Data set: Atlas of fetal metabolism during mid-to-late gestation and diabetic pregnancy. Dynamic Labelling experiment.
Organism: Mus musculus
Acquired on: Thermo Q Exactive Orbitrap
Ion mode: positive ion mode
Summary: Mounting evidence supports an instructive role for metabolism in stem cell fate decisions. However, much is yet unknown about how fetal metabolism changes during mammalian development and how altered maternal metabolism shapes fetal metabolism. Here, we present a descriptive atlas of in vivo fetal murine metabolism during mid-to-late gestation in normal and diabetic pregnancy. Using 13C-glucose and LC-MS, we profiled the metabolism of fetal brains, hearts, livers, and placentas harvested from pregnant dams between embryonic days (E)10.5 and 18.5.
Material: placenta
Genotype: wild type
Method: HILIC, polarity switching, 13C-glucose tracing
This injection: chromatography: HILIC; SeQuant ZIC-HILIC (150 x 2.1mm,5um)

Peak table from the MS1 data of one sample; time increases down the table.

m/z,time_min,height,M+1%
182.0845,12.32,6.0e3,-
103.9558,12.32,5.9e3,-
174.0875,12.32,4.9e3,-
238.1794,12.32,4.7e3,-
235.1690,12.32,4.6e3,-
181.0963,12.32,4.5e3,-
116.9620,12.32,4.1e3,-
95.0607,12.38,1.2e5,-
175.1252,12.38,9.5e4,-
175.1289,12.38,5.4e4,-
396.9151,12.38,1.6e4,-
241.0641,12.38,1.5e4,-
179.1322,12.38,1.1e4,-
119.0855,12.38,8.3e3,-
74.0235,12.38,8.0e3,-
128.0818,12.38,7.3e3,-
113.0904,12.38,6.9e3,-
313.9825,12.38,6.9e3,-
153.1272,12.38,6.1e3,-
234.1331,12.38,5.4e3,-
515.9858,12.38,5.3e3,-
156.1099,12.38,5.2e3,-
224.1272,12.38,5.1e3,-
113.1186,12.38,5.0e3,-
195.1378,12.38,5.0e3,-
137.0247,12.38,4.1e3,-
73.0637,12.43,7.4e3,-
141.0656,12.43,7.1e3,-
420.3177,12.43,6.9e3,-
243.9361,12.43,5.2e3,-
231.1336,12.43,5.1e3,-
160.9014,12.43,4.7e3,-
210.1852,12.43,4.6e3,-
209.0596,12.43,4.5e3,-
240.1703,12.43,4.2e3,-
98.9844,12.43,3.5e3,-
164.9203,12.49,8.3e3,-
140.0704,12.49,5.1e3,-
136.0868,12.55,5.7e3,-
185.9902,12.55,5.1e3,-
124.0869,12.55,4.4e3,-
198.1846,12.55,3.9e3,-
109.1014,12.60,5.8e4,-
366.0397,12.60,4.5e4,-
304.0653,12.60,3.8e4,-
388.0216,12.60,1.9e4,-
112.1163,12.60,1.3e4,-
212.1113,12.60,9.0e3,-
203.1066,12.60,4.7e3,-
88.0397,12.60,4.5e3,-
184.0967,12.60,3.6e3,-
176.9612,12.65,5.1e3,-
135.0763,12.65,5.1e3,-
156.1382,12.65,5.0e3,-
169.9858,12.65,4.7e3,-
168.1017,12.65,4.6e3,-
116.1071,12.65,4.0e3,-
399.1431,12.65,3.9e3,-
101.0712,12.65,3.9e3,-
105.0701,12.65,3.9e3,-
370.1850,12.65,3.5e3,-
144.1130,12.71,8.5e4,-
190.1315,12.71,4.9e4,-
152.0471,12.71,4.9e4,-
400.2217,12.71,2.7e4,-
211.1163,12.71,2.4e4,-
172.1078,12.71,2.3e4,-
126.1026,12.71,9.3e3,-
391.9595,12.71,8.0e3,-
233.0978,12.71,7.4e3,-
124.9375,12.71,6.4e3,-
100.0873,12.71,4.5e3,-
200.1279,12.71,4.4e3,-
88.0761,12.76,1.0e5,-
72.0814,12.76,6.1e4,-
258.1095,12.76,4.9e4,-
189.1251,12.76,2.6e4,-
147.0762,12.76,2.1e4,-
115.9642,12.76,1.9e4,-
113.9638,12.76,1.1e4,-
118.0820,12.76,8.8e3,-
198.1235,12.76,8.4e3,-
121.1053,12.76,7.6e3,-
161.1364,12.76,6.6e3,-
154.9900,12.76,5.7e3,-
158.9860,12.76,5.6e3,-
137.0457,12.76,4.7e3,-
189.1587,12.76,4.3e3,-
130.9663,12.76,4.0e3,-
175.1477,12.76,2.9e3,-
157.9883,12.82,4.0e3,-
81.0452,12.82,3.8e3,-
112.1083,12.88,1.4e4,-
383.8755,12.88,3.7e3,-
138.0660,12.88,3.2e3,-
151.0864,12.93,3.5e3,-
112.1090,12.99,1.0e4,-
300.9276,12.99,6.7e3,-
153.0657,12.99,4.0e3,-
236.0809,12.99,3.8e3,-
261.1591,12.99,3.3e3,-
252.1626,13.04,2.8e4,24
251.1597,13.04,4.8e3,-
114.1278,13.04,3.0e3,-
265.9180,13.04,2.7e3,-
202.1069,13.10,3.1e3,-
193.0945,13.15,8.4e4,10
138.0912,13.15,3.5e3,-
116.9621,13.15,3.4e3,-
206.0667,13.15,3.4e3,-
212.0810,13.21,1.6e4,-
278.9024,13.21,1.1e4,-
246.9212,13.21,5.2e3,-
314.1783,13.21,4.9e3,-
292.0347,13.21,4.6e3,-
244.1177,13.21,2.9e3,-
209.0684,13.27,2.0e4,-
400.8855,13.27,7.2e3,-
103.0869,13.27,3.8e3,-
112.1178,13.39,5.0e3,-
197.1534,13.39,4.2e3,-
286.2733,13.39,3.4e3,-
277.9568,13.39,3.1e3,-
542.8140,13.39,2.8e3,-
140.9589,13.44,9.0e3,-
274.9934,13.44,7.7e3,-
314.3047,13.44,3.4e3,-
254.1743,13.44,2.9e3,-
212.0780,13.50,9.1e3,-
334.9099,13.50,5.8e3,-
144.1381,13.50,4.1e3,-
305.8984,13.50,3.4e3,-
182.1174,13.50,2.9e3,-
261.1205,13.55,1.1e4,-
218.9359,13.55,8.9e3,-
188.1282,13.55,4.1e3,-
288.1433,13.55,3.5e3,-
157.1222,13.55,3.0e3,-
322.9095,13.61,9.5e3,-
112.0759,13.61,8.3e3,-
303.9024,13.61,5.1e3,-
99.0444,13.61,3.6e3,-
453.8785,13.61,3.5e3,-
395.9187,13.61,3.4e3,-
434.0373,13.61,3.4e3,-
244.1903,13.61,2.9e3,-
149.0959,13.61,2.9e3,-
117.0911,13.61,2.8e3,-
382.8757,13.67,1.6e4,-
202.0682,13.67,1.4e4,-
112.1083,13.67,1.0e4,-
370.1848,13.67,3.6e3,-
193.0018,13.67,3.5e3,-
194.1367,13.67,3.3e3,-
257.9671,13.72,1.0e4,-
242.9068,13.72,9.9e3,-
243.9360,13.72,4.4e3,-
152.0704,13.72,3.6e3,-
136.1119,13.72,3.5e3,-
312.9437,13.72,3.4e3,-
311.9442,13.78,1.6e4,-
452.8794,13.78,1.5e4,-
318.9380,13.78,1.2e4,-
378.8994,13.78,1.0e4,-
256.9832,13.78,1.0e4,-
293.9335,13.78,8.2e3,-
375.9020,13.78,6.6e3,-
390.8761,13.78,6.0e3,-
206.0891,13.78,4.0e3,-
155.1177,13.78,3.4e3,-
285.1798,13.78,3.4e3,-
181.0969,13.78,3.2e3,-
352.9205,13.83,2.0e4,16
179.9900,13.83,6.0e3,-
280.9828,13.83,5.1e3,-
438.8830,13.83,4.1e3,-
163.0388,13.83,3.7e3,-
102.1280,13.83,3.6e3,-
251.9777,13.83,3.2e3,-
338.8688,13.83,3.2e3,-
278.2016,13.89,3.7e3,-
383.8751,13.89,3.5e3,-
277.9568,13.89,3.5e3,-
240.1223,13.89,3.4e3,-
259.1685,13.89,3.1e3,-
304.8987,13.94,1.8e4,-
250.9936,13.94,4.1e3,-
200.1642,13.94,4.0e3,-
230.9162,13.94,3.8e3,-
261.1590,13.94,3.6e3,-
124.0870,13.94,3.4e3,-
199.0961,13.94,3.0e3,-
171.1013,14.00,4.3e3,-
123.9644,14.00,4.3e3,-
663.9654,14.06,2.7e3,-
138.0912,14.12,3.3e3,-
221.1361,14.12,3.1e3,-
233.1894,14.12,3.1e3,-
118.0820,14.12,3.0e3,-
98.9844,14.12,2.8e3,-
95.0607,14.17,1.1e5,-
374.9024,14.17,4.3e4,-
274.9435,14.17,2.6e4,-
212.0807,14.17,1.4e4,-
545.9968,14.17,5.4e3,-
221.0167,14.17,4.3e3,-
335.9440,14.17,3.3e3,-
227.2003,14.17,3.2e3,-
198.0007,14.23,1.7e4,-
297.9595,14.23,1.4e4,-
375.9363,14.23,1.3e4,-
174.0007,14.23,1.2e4,-
404.8576,14.23,7.5e3,-
256.9330,14.23,6.6e3,-
376.8991,14.23,3.8e3,-
88.0220,14.23,2.8e3,-
109.1014,14.28,5.4e4,-
233.9671,14.28,2.2e4,-
300.8842,14.28,7.8e3,-
556.8522,14.28,4.6e3,-
171.1203,14.28,3.6e3,-
183.1379,14.28,3.4e3,-
276.1871,14.28,2.5e3,-
197.0168,14.34,1.3e4,-
338.9072,14.34,5.0e3,-
116.0819,14.34,4.4e3,-
116.9621,14.34,3.7e3,-
175.1478,14.34,2.9e3,-
202.1069,14.34,2.7e3,-
351.9365,14.39,1.7e4,-
244.9321,14.39,1.6e4,-
438.8402,14.39,1.3e4,-
219.9826,14.39,7.4e3,-
542.8135,14.39,4.4e3,-
262.1431,14.39,3.9e3,-
222.1482,14.39,3.2e3,-
273.9594,14.45,9.0e3,-
78.9562,14.45,4.7e3,-
135.0803,14.45,4.7e3,-
118.0686,14.45,4.2e3,-
115.1231,14.50,1.1e4,-
197.1280,14.50,3.0e3,-
89.1077,14.56,7.9e4,5
143.0394,14.56,4.7e4,-
196.9668,14.56,1.0e4,-
110.0967,14.56,9.9e3,-
215.0765,14.56,9.8e3,-
141.1384,14.56,9.6e3,-
360.8633,14.56,8.1e3,-
202.8854,14.56,4.3e3,-
87.0557,14.56,3.5e3,-
92.0710,14.56,3.4e3,-
277.1789,14.56,3.4e3,-
297.9250,14.56,3.2e3,-
165.0909,14.56,3.1e3,-
406.2214,14.56,3.0e3,-
213.0939,14.62,2.2e4,-
422.8645,14.62,9.8e3,-
366.8719,14.62,7.6e3,-
160.9012,14.62,7.5e3,-
344.8912,14.62,7.2e3,-
240.9179,14.62,6.1e3,-
460.8217,14.62,5.9e3,-
326.8804,14.62,5.9e3,-
322.8661,14.62,4.0e3,-
278.9147,14.62,3.5e3,-
129.1385,14.62,3.5e3,-
259.1685,14.62,2.7e3,-
296.9253,14.68,3.2e4,-
266.9140,14.68,1.5e4,-
362.0222,14.68,1.2e4,-
317.9963,14.68,1.1e4,-
378.8736,14.68,9.0e3,-
400.8558,14.68,8.3e3,-
73.0847,14.68,7.1e3,-
265.9178,14.68,4.8e3,-
204.9223,14.68,4.4e3,-
264.8886,14.68,4.1e3,-
354.2094,14.68,3.9e3,-
382.8448,14.68,3.5e3,-
210.1852,14.68,3.1e3,-
186.9117,14.73,3.1e4,-
202.9334,14.73,9.9e3,-
362.8968,14.73,8.9e3,-
79.0193,14.73,8.1e3,-
444.8471,14.73,6.5e3,-
466.8278,14.73,4.9e3,-
105.0701,14.73,3.1e3,-
146.1650,14.79,1.4e4,-
357.9887,14.79,1.4e4,-
300.8967,14.79,8.7e3,-
388.8510,14.79,6.0e3,-
422.8376,14.79,4.9e3,-
488.8092,14.79,4.4e3,-
472.8346,14.79,4.4e3,-
572.7911,14.79,4.0e3,-
174.1204,14.79,2.6e3,-
218.9484,14.85,1.9e4,-
423.9603,14.85,8.5e3,-
322.8784,14.85,6.7e3,-
242.8779,14.85,4.5e3,-
578.7998,14.85,4.4e3,-
262.9121,14.90,4.9e3,-
284.9198,14.90,4.8e3,-
569.9163,14.90,4.1e3,-
168.1381,14.90,3.5e3,-
226.9040,14.96,3.2e4,-
266.8963,14.96,1.5e4,-
112.1085,14.96,9.4e3,-
79.0239,14.96,8.7e3,-
404.4338,14.96,7.1e3,-
294.8728,14.96,5.6e3,-
573.9500,14.96,5.3e3,-
220.1816,14.96,4.3e3,-
96.0447,14.96,3.6e3,-
460.8397,14.96,3.6e3,-
250.8912,15.01,3.5e4,-
180.9637,15.01,2.5e4,-
332.8679,15.01,2.0e4,-
467.9863,15.01,7.8e3,-
588.7855,15.01,5.0e3,-
546.8012,15.01,4.9e3,-
550.8106,15.01,3.9e3,-
137.0708,15.01,3.9e3,-
292.8752,15.06,1.6e4,-
507.9787,15.06,6.8e3,-
157.0857,15.06,4.9e3,-
463.9523,15.06,4.0e3,-
600.7792,15.06,4.0e3,-
594.7736,15.06,3.6e3,-
202.9456,15.06,3.0e3,-
95.0607,15.12,1.1e5,-
502.8115,15.12,1.0e4,-
674.7461,15.12,7.0e3,-
482.8214,15.12,6.5e3,-
306.9014,15.12,4.5e3,-
206.9429,15.12,4.5e3,-
263.0820,15.12,4.2e3,-
116.1071,15.12,4.2e3,-
418.8554,15.12,3.8e3,-
484.8943,15.12,3.7e3,-
684.7625,15.12,3.6e3,-
137.0248,15.12,3.4e3,-
290.8834,15.17,3.4e4,-
356.8551,15.17,2.3e4,-
398.8395,15.17,1.7e4,-
568.7826,15.17,1.2e4,-
438.8314,15.17,9.8e3,-
240.9300,15.17,8.2e3,-
504.8033,15.17,7.5e3,-
421.1722,15.17,7.3e3,-
584.8012,15.17,6.0e3,-
529.9237,15.17,5.3e3,-
316.9043,15.17,5.2e3,-
334.8734,15.17,5.0e3,-
494.8144,15.17,4.8e3,-
652.7645,15.17,4.5e3,-
376.8579,15.17,4.3e3,-
478.8370,15.17,3.8e3,-
135.1167,15.17,3.7e3,-
79.0248,15.17,3.5e3,-
396.8476,15.23,1.8e4,-
462.8189,15.23,1.5e4,-
286.9276,15.23,1.5e4,-
610.7679,15.23,6.3e3,-
272.9146,15.23,5.5e3,-
500.8219,15.23,3.8e3,-
541.3976,15.23,3.7e3,-
212.0864,15.29,3.7e4,-
608.7750,15.29,7.9e3,-
402.0148,15.29,6.8e3,-
352.8990,15.29,6.6e3,-
332.1613,15.29,5.4e3,-
393.4426,15.29,5.4e3,-
690.7640,15.29,4.4e3,-
209.0596,15.29,3.8e3,-
88.0761,15.34,1.0e5,-
484.8412,15.34,6.3e3,-
590.8048,15.34,6.1e3,-
418.8710,15.34,5.8e3,-
113.1092,15.34,5.3e3,-
229.1990,15.34,3.8e3,-
435.8543,15.40,2.8e4,-
581.8367,15.40,1.1e4,-
968.7736,15.40,8.6e3,-
539.8454,15.40,7.9e3,-
224.1276,15.40,4.4e3,-
604.3206,15.40,3.9e3,-
332.1844,15.40,3.8e3,-
541.8185,15.46,5.2e4,-
698.7644,15.46,4.3e4,-
561.8275,15.46,3.0e4,-
654.8280,15.46,2.7e4,-
603.8193,15.46,2.3e4,-
687.8012,15.46,2.0e4,-
645.8097,15.46,1.9e4,-
866.7250,15.46,8.0e3,-
899.7281,15.46,6.8e3,-
817.7193,15.46,6.8e3,-
445.1188,15.46,6.1e3,-
